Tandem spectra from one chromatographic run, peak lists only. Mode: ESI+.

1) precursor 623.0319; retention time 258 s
x: 287.9371 RelativeIntensity: 4, x: 289.9314 RelativeIntensity: 5, x: 291.9259 RelativeIntensity: 5, x: 329.9478 RelativeIntensity: 4, x: 331.9453 RelativeIntensity: 11, x: 351.9516 RelativeIntensity: 9, x: 353.9451 RelativeIntensity: 4, x: 373.9575 RelativeIntensity: 4, x: 393.9640 RelativeIntensity: 21, x: 413.9709 RelativeIntensity: 13, x: 415.9689 RelativeIntensity: 12, x: 455.9821 RelativeIntensity: 18, x: 457.9778 RelativeIntensity: 5, x: 475.9888 RelativeIntensity: 20, x: 477.9865 RelativeIntensity: 34, x: 540.0041 RelativeIntensity: 91, x: 541.0070 RelativeIntensity: 7, x: 558.0142 RelativeIntensity: 27, x: 623.0317 RelativeIntensity: 100.

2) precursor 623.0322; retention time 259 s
x: 289.9315 RelativeIntensity: 5, x: 290.9175 RelativeIntensity: 4, x: 329.9493 RelativeIntensity: 4, x: 331.9449 RelativeIntensity: 11, x: 351.9506 RelativeIntensity: 9, x: 393.9629 RelativeIntensity: 20, x: 413.9696 RelativeIntensity: 12, x: 415.9685 RelativeIntensity: 11, x: 455.9813 RelativeIntensity: 17, x: 457.9788 RelativeIntensity: 4, x: 475.9902 RelativeIntensity: 22, x: 477.9849 RelativeIntensity: 34, x: 540.0040 RelativeIntensity: 92, x: 541.0066 RelativeIntensity: 11, x: 558.0147 RelativeIntensity: 29, x: 623.0308 RelativeIntensity: 100.

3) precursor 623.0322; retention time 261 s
x: 287.9335 RelativeIntensity: 4, x: 289.9319 RelativeIntensity: 6, x: 331.9435 RelativeIntensity: 10, x: 351.9524 RelativeIntensity: 7, x: 353.9470 RelativeIntensity: 4, x: 373.9559 RelativeIntensity: 4, x: 393.9641 RelativeIntensity: 16, x: 395.9586 RelativeIntensity: 4, x: 413.9713 RelativeIntensity: 14, x: 415.9673 RelativeIntensity: 13, x: 455.9816 RelativeIntensity: 16, x: 457.9817 RelativeIntensity: 5, x: 475.9916 RelativeIntensity: 20, x: 477.9841 RelativeIntensity: 33, x: 478.9892 RelativeIntensity: 4, x: 540.0040 RelativeIntensity: 86, x: 541.0056 RelativeIntensity: 10, x: 558.0152 RelativeIntensity: 28, x: 559.0206 RelativeIntensity: 5, x: 623.0317 RelativeIntensity: 100.

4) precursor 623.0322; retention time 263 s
x: 269.9259 RelativeIntensity: 5, x: 289.9315 RelativeIntensity: 5, x: 291.9266 RelativeIntensity: 4, x: 331.9446 RelativeIntensity: 10, x: 351.9507 RelativeIntensity: 5, x: 353.9448 RelativeIntensity: 4, x: 393.9627 RelativeIntensity: 18, x: 395.9597 RelativeIntensity: 4, x: 413.9716 RelativeIntensity: 11, x: 415.9650 RelativeIntensity: 12, x: 455.9839 RelativeIntensity: 15, x: 457.9795 RelativeIntensity: 6, x: 475.9906 RelativeIntensity: 20, x: 477.9855 RelativeIntensity: 33, x: 478.9851 RelativeIntensity: 4, x: 540.0035 RelativeIntensity: 85, x: 541.0056 RelativeIntensity: 9, x: 558.0159 RelativeIntensity: 25, x: 623.0314 RelativeIntensity: 100.

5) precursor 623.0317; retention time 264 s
x: 125.9676 RelativeIntensity: 4, x: 269.9244 RelativeIntensity: 4, x: 289.9315 RelativeIntensity: 5, x: 291.9269 RelativeIntensity: 4, x: 329.9502 RelativeIntensity: 5, x: 331.9439 RelativeIntensity: 9, x: 351.9520 RelativeIntensity: 9, x: 373.9566 RelativeIntensity: 4, x: 393.9633 RelativeIntensity: 16, x: 413.9716 RelativeIntensity: 12, x: 415.9659 RelativeIntensity: 13, x: 455.9840 RelativeIntensity: 16, x: 457.9772 RelativeIntensity: 6, x: 475.9895 RelativeIntensity: 20, x: 477.9845 RelativeIntensity: 36, x: 478.9819 RelativeIntensity: 4, x: 540.0040 RelativeIntensity: 91, x: 541.0079 RelativeIntensity: 10, x: 558.0131 RelativeIntensity: 25, x: 559.0170 RelativeIntensity: 4, x: 623.0327 RelativeIntensity: 100.

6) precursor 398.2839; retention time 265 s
x: 116.0804 RelativeIntensity: 25, x: 181.1486 RelativeIntensity: 9, x: 185.0791 RelativeIntensity: 9, x: 196.1533 RelativeIntensity: 12, x: 214.1605 RelativeIntensity: 31, x: 282.1913 RelativeIntensity: 23, x: 300.2034 RelativeIntensity: 100, x: 330.1575 RelativeIntensity: 9, x: 337.1878 RelativeIntensity: 10, x: 355.1750 RelativeIntensity: 10, x: 380.2791 RelativeIntensity: 10.

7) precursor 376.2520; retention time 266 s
x: 108.0198 RelativeIntensity: 2, x: 125.0443 RelativeIntensity: 3, x: 126.0336 RelativeIntensity: 1, x: 130.9760 RelativeIntensity: 2, x: 191.0986 RelativeIntensity: 1, x: 208.1266 RelativeIntensity: 3, x: 209.1119 RelativeIntensity: 15, x: 210.0956 RelativeIntensity: 3, x: 210.1207 RelativeIntensity: 2, x: 218.1111 RelativeIntensity: 8, x: 219.0963 RelativeIntensity: 2, x: 274.1828 RelativeIntensity: 2, x: 275.1629 RelativeIntensity: 9, x: 292.1914 RelativeIntensity: 28, x: 293.1765 RelativeIntensity: 15, x: 294.1750 RelativeIntensity: 3, x: 302.1750 RelativeIntensity: 23, x: 303.1777 RelativeIntensity: 5, x: 358.2433 RelativeIntensity: 2, x: 376.2519 RelativeIntensity: 100.

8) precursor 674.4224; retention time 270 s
x: 110.0573 RelativeIntensity: 3, x: 186.0500 RelativeIntensity: 4, x: 201.0748 RelativeIntensity: 12, x: 202.0814 RelativeIntensity: 4, x: 232.1881 RelativeIntensity: 3, x: 245.0688 RelativeIntensity: 100, x: 246.0740 RelativeIntensity: 28, x: 247.0713 RelativeIntensity: 11, x: 329.2820 RelativeIntensity: 10.

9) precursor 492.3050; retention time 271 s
x: 86.0684 RelativeIntensity: 6, x: 104.0805 RelativeIntensity: 19, x: 124.9758 RelativeIntensity: 8, x: 184.0546 RelativeIntensity: 100, x: 185.0580 RelativeIntensity: 6, x: 309.2305 RelativeIntensity: 4, x: 492.3039 RelativeIntensity: 10.

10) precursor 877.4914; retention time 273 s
x: 437.1885 RelativeIntensity: 100, x: 438.1931 RelativeIntensity: 17, x: 439.1962 RelativeIntensity: 4, x: 463.2776 RelativeIntensity: 23, x: 464.2806 RelativeIntensity: 4, x: 465.2901 RelativeIntensity: 4.

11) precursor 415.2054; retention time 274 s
x: 91.0266 RelativeIntensity: 3, x: 107.0597 RelativeIntensity: 11, x: 119.0609 RelativeIntensity: 100, x: 120.0643 RelativeIntensity: 9, x: 135.0576 RelativeIntensity: 14.

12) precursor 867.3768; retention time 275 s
x: 184.0513 RelativeIntensity: 5, x: 437.1870 RelativeIntensity: 22, x: 438.1917 RelativeIntensity: 9, x: 451.1729 RelativeIntensity: 3, x: 451.2571 RelativeIntensity: 4, x: 453.1638 RelativeIntensity: 100, x: 454.1644 RelativeIntensity: 33, x: 455.1628 RelativeIntensity: 10, x: 456.1628 RelativeIntensity: 5.

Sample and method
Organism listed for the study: Several mushrooms species
Instrument: impact HD
Study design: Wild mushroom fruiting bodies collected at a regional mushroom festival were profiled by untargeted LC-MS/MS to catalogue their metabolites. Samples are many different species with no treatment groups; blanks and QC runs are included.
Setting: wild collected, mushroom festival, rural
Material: mushroom fruiting body tissue
Extract: methanol
Data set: Mount Pisgah Mushrooms 2019 Samples
